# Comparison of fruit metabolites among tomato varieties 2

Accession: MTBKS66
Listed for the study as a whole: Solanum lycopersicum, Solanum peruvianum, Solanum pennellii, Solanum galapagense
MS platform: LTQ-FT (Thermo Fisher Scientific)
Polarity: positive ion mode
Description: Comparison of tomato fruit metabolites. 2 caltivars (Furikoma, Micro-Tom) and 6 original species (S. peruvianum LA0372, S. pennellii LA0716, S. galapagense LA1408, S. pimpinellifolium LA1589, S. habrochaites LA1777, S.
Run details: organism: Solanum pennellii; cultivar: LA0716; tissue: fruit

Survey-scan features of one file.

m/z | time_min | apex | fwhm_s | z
358.368 | 38.03 | 2.3e4 | 7 | -
867.374 | 38.06 | 5.3e4 | 11 | 1
415.217 | 38.06 | 4.5e4 | 9 | 1
432.233 | 38.06 | 3.6e4 | 14 | 1
794.238 | 38.06 | 2.9e4 | 16 | -
516.296 | 38.06 | 2.2e4 | 9 | -
846.424 | 38.06 | 2.0e4 | 13 | -
790.225 | 38.06 | 1.8e4 | 12 | -
790.263 | 38.06 | 1.1e4 | 11 | -
236.184 | 38.09 | 8.4e4 | 33 | -
460.270 | 38.09 | 1.6e4 | 15 | -
266.233 | 38.12 | 3.9e4 | 30 | -
428.265 | 38.12 | 2.9e4 | 10 | -
1125.687 | 38.12 | 1.5e4 | 14 | -
540.938 | 38.12 | 1.2e4 | 19 | -
405.249 | 38.15 | 1.1e5 | 12 | 1
377.042 | 38.15 | 8.6e4 | 26 | -
405.244 | 38.15 | 1.8e4 | 12 | -
387.238 | 38.19 | 3.9e4 | 12 | -
1013.523 | 38.19 | 1.9e4 | 16 | -
308.001 | 38.19 | 1.9e4 | 17 | -
382.030 | 38.19 | 1.6e4 | 26 | -
353.269 | 38.22 | 1.4e4 | 10 | -
1013.040 | 38.22 | 1.4e4 | 21 | -
497.312 | 38.26 | 5.7e4 | 10 | -
532.349 | 38.26 | 5.0e4 | 10 | -
515.315 | 38.26 | 1.8e4 | 13 | -
515.323 | 38.29 | 1.0e5 | 10 | 1
609.292 | 38.29 | 3.8e4 | 98 | -
381.036 | 38.33 | 2.8e4 | 50 | -
810.398 | 38.33 | 2.7e4 | 116 | 2
309.998 | 38.33 | 1.8e4 | 46 | -
224.186 | 38.33 | 1.1e4 | 19 | -
266.233 | 38.36 | 3.7e4 | 37 | -
611.288 | 38.36 | 3.4e4 | 227 | -
1119.731 | 38.36 | 3.3e4 | 310 | -
142.098 | 38.36 | 2.6e4 | 27 | -
607.266 | 38.36 | 1.1e4 | 37 | -
1141.663 | 38.36 | 1.1e4 | 77 | -
809.491 | 38.40 | 3.2e4 | 7 | 1
749.412 | 38.40 | 2.0e4 | 7 | -
283.641 | 38.40 | 1.8e4 | 11 | -
760.586 | 38.40 | 1.3e4 | 21 | -
1012.539 | 38.43 | 1.2e4 | 23 | -
935.651 | 38.43 | 1.1e4 | 38 | -
772.552 | 38.47 | 2.8e4 | 144 | -
818.415 | 38.47 | 1.2e4 | 104 | -
470.358 | 38.51 | 1.4e4 | 81 | -
541.616 | 38.51 | 1.2e4 | 11 | -
377.042 | 38.54 | 9.1e4 | 31 | -
405.249 | 38.54 | 5.0e4 | 10 | -
748.479 | 38.54 | 2.5e4 | 30 | 1
428.265 | 38.54 | 1.8e4 | 11 | -
593.515 | 38.54 | 1.3e4 | 52 | -
769.558 | 38.58 | 1.1e4 | 25 | -
469.348 | 38.58 | 1.1e4 | 76 | -
379.039 | 38.61 | 9.0e4 | 260 | -
142.098 | 38.61 | 2.4e4 | 20 | -
882.508 | 38.65 | 3.1e4 | 12 | 1
249.206 | 38.65 | 3.1e4 | 23 | -
450.271 | 38.65 | 3.0e4 | 14 | -
869.491 | 38.65 | 3.0e4 | 10 | -
309.998 | 38.65 | 2.1e4 | 16 | -
1041.520 | 38.65 | 1.9e4 | 12 | 1
887.502 | 38.65 | 1.5e4 | 12 | -
415.233 | 38.68 | 6.5e4 | 14 | -
1118.729 | 38.68 | 5.0e4 | 378 | -
299.232 | 38.71 | 5.4e4 | 7 | -
258.206 | 38.71 | 4.5e4 | 7 | -
524.363 | 38.77 | 1.0e4 | 31 | -
299.233 | 38.80 | 1.4e5 | 6 | 1
377.042 | 38.80 | 9.0e4 | 25 | -
457.281 | 38.82 | 1.3e5 | 10 | 1
258.207 | 38.82 | 1.2e5 | 8 | 1
654.373 | 38.82 | 8.1e4 | 10 | 1
473.276 | 38.82 | 3.9e4 | 10 | 1
475.292 | 38.82 | 3.1e4 | 11 | -
1156.683 | 38.82 | 2.7e4 | 10 | -
457.274 | 38.82 | 1.7e4 | 10 | -
387.238 | 38.85 | 3.0e4 | 21 | -
520.312 | 38.85 | 1.2e4 | 10 | -
308.001 | 38.87 | 2.2e4 | 36 | -
524.372 | 38.90 | 4.8e4 | 33 | 1
266.233 | 38.90 | 4.0e4 | 59 | -
143.118 | 38.96 | 1.3e4 | 36 | -
540.948 | 38.99 | 8.7e4 | 214 | -
309.998 | 38.99 | 2.0e4 | 40 | -
768.556 | 38.99 | 1.7e4 | 162 | -
541.274 | 38.99 | 1.3e4 | 18 | -
740.525 | 39.03 | 1.8e4 | 35 | -
1120.733 | 39.03 | 1.2e4 | 69 | -
198.185 | 39.06 | 1.3e4 | 34 | -
469.348 | 39.10 | 1.1e4 | 106 | -
869.490 | 39.13 | 3.7e4 | 13 | -
381.036 | 39.13 | 2.4e4 | 38 | -
379.035 | 39.13 | 1.5e4 | 262 | -
545.384 | 39.13 | 1.1e4 | 9 | -
308.001 | 39.17 | 1.9e4 | 25 | -
756.557 | 39.17 | 1.4e4 | 29 | -
778.541 | 39.21 | 3.0e4 | 68 | 1
382.029 | 39.21 | 2.0e4 | 9 | -
253.086 | 39.21 | 1.7e4 | 85 | -
236.184 | 39.24 | 8.2e4 | 52 | -
142.098 | 39.24 | 2.2e4 | 42 | -
475.291 | 39.24 | 2.1e4 | 10 | -
541.616 | 39.24 | 1.3e4 | 42 | -
473.275 | 39.28 | 1.9e4 | 24 | -
457.274 | 39.28 | 1.1e4 | 15 | -
377.042 | 39.31 | 9.1e4 | 34 | -
491.286 | 39.31 | 7.6e4 | 12 | -
539.620 | 39.31 | 1.2e4 | 10 | -
415.233 | 39.38 | 1.1e5 | 16 | 1
882.510 | 39.38 | 3.4e4 | 14 | 1
450.271 | 39.38 | 2.8e4 | 16 | -
1041.521 | 39.41 | 2.2e4 | 16 | 1
865.483 | 39.41 | 1.3e4 | 10 | -
331.176 | 39.41 | 1.1e4 | 12 | -
387.237 | 39.45 | 2.3e4 | 8 | -
907.531 | 39.48 | 4.5e4 | 8 | 1
1245.622 | 39.48 | 2.5e4 | 11 | 1
308.001 | 39.48 | 2.2e4 | 12 | -
1086.614 | 39.48 | 2.1e4 | 8 | -
675.301 | 39.48 | 1.2e4 | 9 | -
654.372 | 39.51 | 1.7e5 | 11 | 1
949.579 | 39.51 | 7.0e4 | 7 | 1
387.238 | 39.51 | 3.9e4 | 7 | -
457.274 | 39.51 | 2.8e4 | 15 | -
1290.715 | 39.51 | 2.0e4 | 7 | -
224.186 | 39.51 | 1.3e4 | 14 | -
654.358 | 39.54 | 2.0e4 | 13 | -
1128.588 | 39.54 | 1.3e4 | 19 | 2
358.663 | 39.54 | 1.2e4 | 11 | -
798.568 | 39.54 | 1.0e4 | 10 | -
309.998 | 39.57 | 2.0e4 | 19 | -
382.030 | 39.57 | 1.9e4 | 37 | -
610.296 | 39.57 | 1.6e4 | 145 | -
346.090 | 39.60 | 4.2e4 | 9 | 1
1156.681 | 39.60 | 2.5e4 | 10 | -
142.098 | 39.60 | 2.2e4 | 24 | -
1101.660 | 39.60 | 1.2e4 | 25 | -
520.332 | 39.67 | 1.4e5 | 14 | 1
1128.616 | 39.67 | 1.8e4 | 11 | 1
377.041 | 39.69 | 8.8e4 | 6 | -
522.284 | 39.69 | 2.0e4 | 14 | -
254.175 | 39.69 | 1.4e4 | 7 | -
1495.775 | 39.69 | 1.3e4 | 13 | -
540.939 | 39.69 | 1.2e4 | 69 | -
818.915 | 39.72 | 1.3e4 | 22 | -
610.274 | 39.75 | 3.8e4 | 203 | -
380.028 | 39.78 | 3.3e4 | 356 | -
784.587 | 39.78 | 1.4e4 | 48 | -
810.382 | 39.78 | 1.3e4 | 32 | 2
540.613 | 39.81 | 1.1e5 | 214 | -
377.042 | 39.90 | 9.3e4 | 48 | -
659.141 | 39.90 | 4.3e4 | 11 | -
454.287 | 39.93 | 9.6e4 | 13 | 1
345.097 | 39.93 | 4.1e4 | 9 | -
308.001 | 39.93 | 2.5e4 | 55 | -
309.998 | 39.93 | 2.4e4 | 26 | -
1103.706 | 39.93 | 1.5e4 | 55 | -
1090.633 | 39.96 | 5.0e4 | 11 | 1
382.030 | 39.96 | 2.1e4 | 43 | -
654.371 | 39.99 | 1.1e5 | 13 | 1
457.281 | 39.99 | 9.3e4 | 11 | 1
401.254 | 39.99 | 1.9e4 | 15 | -
454.303 | 39.99 | 1.7e4 | 9 | -
387.238 | 40.02 | 2.4e4 | 13 | -
654.358 | 40.02 | 1.7e4 | 13 | -
312.225 | 40.02 | 1.7e4 | 10 | -
457.274 | 40.02 | 1.3e4 | 11 | -
1102.705 | 40.05 | 4.2e4 | 411 | -
1118.687 | 40.05 | 1.2e4 | 19 | -
469.355 | 40.08 | 5.0e4 | 336 | -
345.097 | 40.08 | 4.0e4 | 18 | -
541.282 | 40.08 | 3.5e4 | 72 | -
249.206 | 40.08 | 3.2e4 | 44 | -
142.098 | 40.08 | 2.0e4 | 16 | -
1125.688 | 40.08 | 1.6e4 | 33 | -
1101.662 | 40.08 | 1.1e4 | 40 | -
756.556 | 40.12 | 2.0e4 | 46 | -
721.418 | 40.12 | 1.2e4 | 12 | -
429.249 | 40.19 | 5.4e4 | 10 | -
917.622 | 40.19 | 3.4e4 | 135 | 1
464.286 | 40.19 | 2.8e4 | 12 | -
235.183 | 40.22 | 5.4e4 | 8 | -
593.515 | 40.22 | 2.1e4 | 139 | -
540.604 | 40.22 | 1.8e4 | 54 | -
266.233 | 40.25 | 3.5e4 | 57 | -
381.036 | 40.25 | 2.4e4 | 10 | -
935.652 | 40.25 | 1.4e4 | 56 | -
239.212 | 40.25 | 1.4e4 | 12 | -
470.358 | 40.25 | 1.3e4 | 40 | -
810.882 | 40.25 | 1.1e4 | 16 | -
1253.537 | 40.25 | 1.1e4 | 16 | -
309.998 | 40.29 | 2.0e4 | 16 | -
733.417 | 40.29 | 1.7e4 | 22 | -
811.401 | 40.29 | 1.2e4 | 18 | -
327.272 | 40.29 | 1.1e4 | 8 | -
836.539 | 40.36 | 1.2e4 | 57 | -
236.184 | 40.39 | 9.4e4 | 74 | -
